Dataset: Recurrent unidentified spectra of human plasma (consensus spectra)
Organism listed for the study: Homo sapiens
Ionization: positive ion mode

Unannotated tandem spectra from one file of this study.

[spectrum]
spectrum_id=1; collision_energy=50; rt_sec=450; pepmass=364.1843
55.054	38
82.065	69
110.060	53
110.096	24
126.091	46
153.102	170
154.086	459
155.089	44
171.113	21
172.097	59
195.160	18
196.144	50
197.128	39
211.105	23
236.137	384
237.085	26
237.140	20
364.184	999

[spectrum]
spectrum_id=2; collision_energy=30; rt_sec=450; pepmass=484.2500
70.063	15
86.094	22
110.069	17
175.117	48
225.097	31
326.137	21
332.137	24
341.142	29
355.139	14
416.261	18
454.928	22
472.243	17
472.494	30
472.743	27
475.492	38
475.741	42
475.991	29
476.747	263
476.998	286
477.249	154
477.499	50
477.749	15
479.747	198
479.997	271
480.246	182
480.496	80
480.747	28
484.250	999

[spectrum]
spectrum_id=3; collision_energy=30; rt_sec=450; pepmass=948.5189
70.061	57
80.944	38
84.077	39
112.083	54
120.077	159
129.098	244
157.105	43
172.068	150
175.115	578
180.109	55
225.095	32
276.167	47
288.200	61
296.132	27
319.137	196
416.259	103
534.265	71
643.329	31
671.325	34
681.888	64
682.388	36
725.404	34
742.361	28
931.494	32
940.007	187
940.506	149
941.009	39
948.518	999

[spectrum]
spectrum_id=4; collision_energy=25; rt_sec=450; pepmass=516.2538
72.081	51
84.081	61
88.040	509
129.066	80
129.102	693
133.061	797
186.124	57
204.134	579
209.056	84
214.119	58
216.098	102
226.082	202
227.066	329
242.187	103
244.093	999
245.097	80
259.093	45
317.219	258
323.099	47
341.109	107
358.136	310
372.177	46
412.182	48
428.250	60
429.209	71
446.261	156
457.204	117
472.204	101

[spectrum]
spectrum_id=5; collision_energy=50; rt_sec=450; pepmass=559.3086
70.065	502
72.081	257
86.097	198
127.087	213
129.102	41
155.082	999
156.085	42
226.155	57
254.150	68

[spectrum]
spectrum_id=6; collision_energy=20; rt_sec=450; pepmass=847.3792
200.103	157
218.114	769
242.150	160
297.120	220
301.114	147
329.182	142
331.198	306
412.146	410
418.229	205
430.157	281
444.209	154
481.167	423
499.178	611
515.245	148
517.188	394
584.268	133
594.251	499
595.235	422
602.278	244
604.294	132
612.262	601
613.246	409
630.273	999
647.299	139
740.320	141
741.305	174
758.331	476
847.379	572

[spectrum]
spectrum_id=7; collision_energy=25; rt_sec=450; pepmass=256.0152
89.060	7
256.015	999

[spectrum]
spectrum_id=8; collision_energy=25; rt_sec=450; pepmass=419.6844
57.070	59
71.086	177
74.060	92
85.101	104
86.097	999
87.100	42
149.023	173
171.138	72
266.958	45
319.116	73
332.124	101
341.129	870
354.136	46
361.074	41
363.142	425
375.659	55
388.666	89
397.671	736
398.173	253
398.674	41
410.679	51
419.684	493

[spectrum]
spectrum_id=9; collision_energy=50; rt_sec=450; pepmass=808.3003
55.018	78
56.050	175
74.024	182
75.027	90
84.045	276
91.055	117
101.071	178
103.055	58
120.081	999
129.066	86
136.040	73
136.076	573
140.082	78
141.066	61
149.027	75
165.070	74
166.053	272
168.077	158
193.097	73
195.077	56
203.118	137
206.092	54
212.103	51
214.087	681
231.113	140
248.140	57
252.098	53
265.118	60

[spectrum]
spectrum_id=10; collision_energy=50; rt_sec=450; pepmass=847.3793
70.029	157
83.061	100
84.045	999
86.097	669
87.056	153
88.040	141
90.055	107
101.071	83
102.055	276
139.051	102
141.066	188
155.118	90
157.061	122
158.093	103
169.061	134
173.129	181
181.061	286
186.088	102
187.072	103
199.072	199
200.103	160
201.087	96
203.066	105
209.056	132
226.083	408
238.082	98
252.098	373
349.114	127

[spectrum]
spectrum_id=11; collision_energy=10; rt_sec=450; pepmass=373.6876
72.081	559
118.086	999
229.118	99
247.129	57
272.135	76
315.148	49
330.115	58
333.076	41
351.086	84
364.682	95
373.687	156

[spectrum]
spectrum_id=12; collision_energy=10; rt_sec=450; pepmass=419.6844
71.086	15
85.101	13
127.148	13
149.023	10
171.138	6
275.164	11
363.143	7
379.084	6
397.672	17
398.172	5
419.684	999

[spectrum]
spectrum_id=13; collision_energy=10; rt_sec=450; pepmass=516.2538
129.102	11
204.134	29
244.093	33
317.218	6
358.136	5
457.204	15
475.237	10
478.738	24
479.240	10
507.249	9
507.742	17
508.242	7
516.253	999

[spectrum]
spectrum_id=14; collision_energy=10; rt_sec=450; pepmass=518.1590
342.127	7
518.159	999

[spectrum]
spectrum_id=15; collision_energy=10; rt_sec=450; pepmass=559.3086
558.368	14
559.308	999

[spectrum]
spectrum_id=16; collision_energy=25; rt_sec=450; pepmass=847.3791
86.097	303
101.071	252
186.088	302
200.103	502
201.087	424
201.124	308
218.114	999
226.083	363
242.150	436
244.093	432
274.104	258
297.120	829
298.140	256
312.155	238
315.130	280
331.198	301
412.146	638
430.157	338
481.167	650
482.150	347
499.178	895
517.189	413
585.251	233
594.252	235
595.235	334
612.263	384
613.245	262
630.273	467

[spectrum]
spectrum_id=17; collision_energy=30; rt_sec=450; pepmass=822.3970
80.948	31
184.074	36
390.139	23
455.248	21
479.222	131
590.257	20
592.306	422
593.310	55
608.264	43
663.306	29
665.286	109
691.300	33
709.312	490
710.317	58
778.370	185
779.373	32
804.386	42
822.396	999

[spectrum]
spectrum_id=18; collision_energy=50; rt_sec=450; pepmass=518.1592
70.065	78
203.064	64
240.089	53
256.043	281
265.097	89
266.105	107
273.069	149
299.085	274
325.100	48
342.127	999
343.130	148

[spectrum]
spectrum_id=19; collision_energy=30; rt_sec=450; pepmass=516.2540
72.081	88
84.081	135
86.097	77
88.040	616
129.066	98
129.102	944
133.061	999
184.072	61
186.124	104
187.108	76
204.135	565
209.056	116
214.119	124
216.098	84
226.083	194
227.066	304
242.187	162
244.093	735
245.097	60
259.093	127
317.219	248
341.109	115
343.161	63
358.136	201
358.161	82
428.250	73
446.261	122
472.204	157

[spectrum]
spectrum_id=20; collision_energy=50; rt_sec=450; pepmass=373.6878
55.055	85
70.065	177
72.081	999
84.045	342
86.097	226
88.040	148
102.055	141
110.072	46
112.087	81
113.071	47
115.087	54
118.087	140
183.113	62
192.113	56
193.121	267
198.113	54
204.150	106
206.129	44
213.087	58
225.171	55
255.109	410
272.135	148

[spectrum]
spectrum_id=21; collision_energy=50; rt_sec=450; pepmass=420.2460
110.096	57
118.086	49
126.091	43
153.102	44
154.086	999
155.089	68
171.113	53
172.097	100
196.144	55
197.128	170
215.139	57

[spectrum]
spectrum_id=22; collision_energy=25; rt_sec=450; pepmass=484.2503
175.117	10
225.097	16
442.300	5
476.747	73
476.998	80
477.249	41
477.498	15
479.747	74
479.996	110
480.246	68
480.497	31
480.746	5
484.249	999

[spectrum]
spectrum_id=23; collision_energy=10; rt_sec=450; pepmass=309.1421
268.922	25
286.932	46
309.142	999

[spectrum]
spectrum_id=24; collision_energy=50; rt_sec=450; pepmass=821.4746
100.076	158
122.058	79
138.052	133
153.102	79
154.086	999
171.113	149
193.095	301
196.144	176
197.128	193
224.113	88
236.137	117
237.121	175
265.116	163
308.158	332
321.142	134
338.168	143
350.168	82
364.184	428
381.211	402
393.211	621
407.226	957
408.230	95
418.243	188
436.253	673
437.234	200
450.268	196
462.268	256
480.279	381

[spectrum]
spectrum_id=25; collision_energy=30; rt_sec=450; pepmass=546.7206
60.042	77
70.063	60
72.078	886
80.945	84
84.042	143
84.078	90
89.057	51
102.053	489
106.048	462
129.100	211
153.997	159
199.070	144
201.121	82
217.080	999
218.084	59
229.117	140
235.091	143
311.170	63
415.679	169
419.141	63
422.202	145
440.213	419
441.216	68
480.201	157
480.705	82
528.514	63
537.267	90
539.281	50

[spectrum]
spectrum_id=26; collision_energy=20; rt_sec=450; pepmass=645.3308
635.327	53
635.661	56
635.994	24
638.101	10
638.302	8
639.328	31
639.658	51
639.992	29
640.324	14
645.331	999

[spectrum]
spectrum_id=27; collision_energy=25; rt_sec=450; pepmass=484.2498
60.044	106
70.029	121
86.097	189
87.055	158
112.087	103
175.119	210
225.098	170
326.138	103
341.143	137
371.773	115
381.801	167
397.796	474
398.759	85
415.805	366
437.757	97
468.490	87
472.245	85
472.494	181
475.741	156
476.748	668
476.998	553
477.249	234
477.500	229
479.747	264
479.997	658
480.247	286
480.497	93
484.250	999

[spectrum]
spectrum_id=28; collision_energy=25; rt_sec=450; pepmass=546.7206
72.078	634
80.945	101
102.053	353
106.048	438
129.100	114
153.997	109
199.070	99
217.080	999
218.084	73
229.116	168
235.091	290
311.170	62
353.181	62
415.680	236
416.181	100
421.662	70
422.204	101
429.677	101
440.213	337
480.201	429
480.703	170
494.199	373
494.701	123
529.374	64
537.267	74
537.715	227
538.217	90
546.720	260

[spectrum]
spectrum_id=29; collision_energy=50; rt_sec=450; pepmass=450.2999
58.065	77
102.091	118
110.096	40
153.102	101
154.086	999
155.089	90
171.113	196
172.097	170
186.136	78
196.145	98
197.128	165

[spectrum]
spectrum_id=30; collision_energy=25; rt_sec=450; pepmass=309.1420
154.086	37
163.084	19
172.097	18
181.095	22
268.922	27
286.935	23
291.131	439
292.135	36
309.142	999

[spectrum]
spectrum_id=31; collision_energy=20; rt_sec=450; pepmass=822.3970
80.948	14
135.003	10
184.073	12
592.306	29
709.314	13
822.396	999

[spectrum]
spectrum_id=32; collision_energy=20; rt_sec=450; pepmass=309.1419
109.101	10
154.086	19
181.094	9
203.903	13
268.922	21
286.933	35
291.132	146
291.195	11
309.142	999

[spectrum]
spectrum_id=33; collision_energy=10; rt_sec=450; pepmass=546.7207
494.198	18
494.699	7
546.720	999

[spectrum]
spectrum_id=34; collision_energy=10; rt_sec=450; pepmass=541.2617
173.090	161
174.093	11
217.080	11
270.106	8
320.158	7
375.149	12
458.187	8
503.744	15
523.251	19
523.753	9
532.255	32
532.756	20
541.261	999

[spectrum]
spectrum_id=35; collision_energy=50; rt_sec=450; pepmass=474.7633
70.028	543
70.064	252
84.043	260
84.080	740
85.039	84
86.095	757
87.054	383
88.038	263
101.070	217
110.070	877
112.086	97
120.080	999
121.083	84
127.049	71
129.101	547
131.117	71
157.133	123
158.092	87
175.118	268
177.102	118
179.092	74
181.108	94
197.103	95
197.128	118
209.103	137
225.098	287
296.135	118
345.130	69

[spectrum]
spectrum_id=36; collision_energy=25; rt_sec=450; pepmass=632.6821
84.079	9
120.079	71
129.101	64
144.076	11
172.070	63
175.118	33
276.170	10
319.139	77
320.142	10
526.637	19
526.972	15
575.661	19
575.994	20
594.667	30
595.002	26
595.337	9
613.360	12
621.003	17
621.335	33
621.669	17
626.678	13
627.007	178
627.341	166
627.675	82
628.009	22
632.682	999

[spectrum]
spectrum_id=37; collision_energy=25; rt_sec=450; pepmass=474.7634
70.028	639
84.080	119
86.095	158
87.054	391
88.038	181
120.080	329
129.101	217
144.076	98
172.071	137
322.169	107
336.166	159
371.685	107
446.253	245
446.503	230
446.754	117
448.749	107
448.999	104
457.270	152
459.251	107
459.502	101
466.004	158
466.254	246
466.503	157
470.507	608
470.757	631
471.008	331
471.259	121
474.763	999

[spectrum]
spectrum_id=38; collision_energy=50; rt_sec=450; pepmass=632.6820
70.063	243
84.043	152
84.079	898
85.038	115
86.095	396
87.054	167
101.069	180
110.070	863
112.085	96
120.079	999
127.049	178
129.101	900
144.075	265
157.132	102
158.091	85
172.070	283
175.117	290
179.091	92
181.107	164
197.102	122
197.127	83
207.086	87
208.070	112
209.102	243
225.097	559
242.149	85
296.134	255
304.176	83

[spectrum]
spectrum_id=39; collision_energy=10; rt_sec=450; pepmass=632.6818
632.682	999
633.016	979

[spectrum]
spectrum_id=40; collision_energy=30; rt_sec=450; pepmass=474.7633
70.027	999
84.079	332
86.095	386
87.054	625
88.038	355
101.070	95
110.070	165
120.080	716
127.049	90
129.101	746
144.076	142
157.132	93
172.071	171
175.118	259
177.101	216
225.097	158
322.169	113
327.653	104
336.166	118
446.253	117
446.503	100
454.929	191
455.263	136
457.270	224
457.771	104
466.254	103
470.507	141
470.758	129

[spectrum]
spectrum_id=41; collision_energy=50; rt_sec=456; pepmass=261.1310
55.054	102
55.935	161
56.965	999
67.054	105
69.070	82
70.065	105
79.054	117
81.070	121
84.960	795
85.029	245
86.096	76
91.054	149
93.057	86
93.070	117
95.085	75
102.970	188
105.070	95
106.065	110
120.081	145
120.981	106
129.902	133
147.913	153
150.977	79
165.923	305
183.934	184
190.953	106
193.919	102
261.131	469

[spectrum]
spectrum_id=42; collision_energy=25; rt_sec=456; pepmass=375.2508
72.080	21
80.947	20
82.944	7
90.975	5
132.986	11
135.002	19
164.919	9
230.916	17
232.927	5
245.924	18
280.991	12
284.890	8
286.975	9
292.927	11
304.986	9
334.158	7
334.997	7
335.167	14
375.250	999

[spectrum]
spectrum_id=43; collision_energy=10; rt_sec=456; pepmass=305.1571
90.976	9
236.907	5
247.012	7
258.880	9
263.899	7
264.892	6
264.961	13
265.023	102
276.897	18
281.876	24
282.932	5
282.972	33
283.034	30
305.157	999

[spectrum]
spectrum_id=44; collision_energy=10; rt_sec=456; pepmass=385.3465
148.383	12
367.336	47
385.346	999

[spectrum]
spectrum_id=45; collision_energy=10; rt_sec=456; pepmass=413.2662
397.295	7
413.266	999

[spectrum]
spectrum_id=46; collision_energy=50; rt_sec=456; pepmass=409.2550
110.096	61
118.086	60
126.091	41
153.102	80
154.086	999
155.089	71
171.113	83
172.097	118
196.145	129
197.128	266
215.139	43

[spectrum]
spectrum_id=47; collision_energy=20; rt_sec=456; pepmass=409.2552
154.086	209
171.113	227
172.097	447
189.124	120
197.129	33
215.139	222
252.167	32
306.190	221
306.694	69
315.197	675
315.699	195
316.200	33
336.226	55
336.718	612
337.220	188
337.721	32
342.202	209
345.232	115
345.733	37
367.234	39
369.723	39
378.729	142
379.230	49
385.245	44
400.250	763
400.751	290
401.253	59
409.255	999

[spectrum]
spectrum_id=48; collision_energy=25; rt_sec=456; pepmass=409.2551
154.086	999
171.113	494
172.097	975
189.124	194
197.129	179
214.155	97
215.139	592
221.139	78
243.162	202
251.174	85
252.167	81
288.192	92
305.219	101
306.190	594
306.694	189
315.197	872
315.699	242
324.192	75
336.718	818
337.220	263
342.202	490
345.232	111
367.234	150
378.729	77
385.245	98
400.250	374
400.751	140
409.255	175

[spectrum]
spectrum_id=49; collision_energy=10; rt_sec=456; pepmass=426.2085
240.134	8
418.144	10
419.402	6
426.208	999

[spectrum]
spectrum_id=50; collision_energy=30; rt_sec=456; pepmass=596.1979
208.097	999
209.100	47
384.127	203
402.154	274

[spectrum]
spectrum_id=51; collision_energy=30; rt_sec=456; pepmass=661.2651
84.045	62
101.071	217
120.081	373
136.076	176
165.069	61
168.077	82
182.081	406
186.087	95
203.118	180
214.086	999
215.090	60
231.113	170
239.103	52
276.101	144
278.085	61
295.111	467
304.129	58
312.138	67
333.123	49
349.151	470
350.134	112
359.171	139
361.118	57
367.161	119
399.166	47
423.170	67
580.240	51
597.267	51
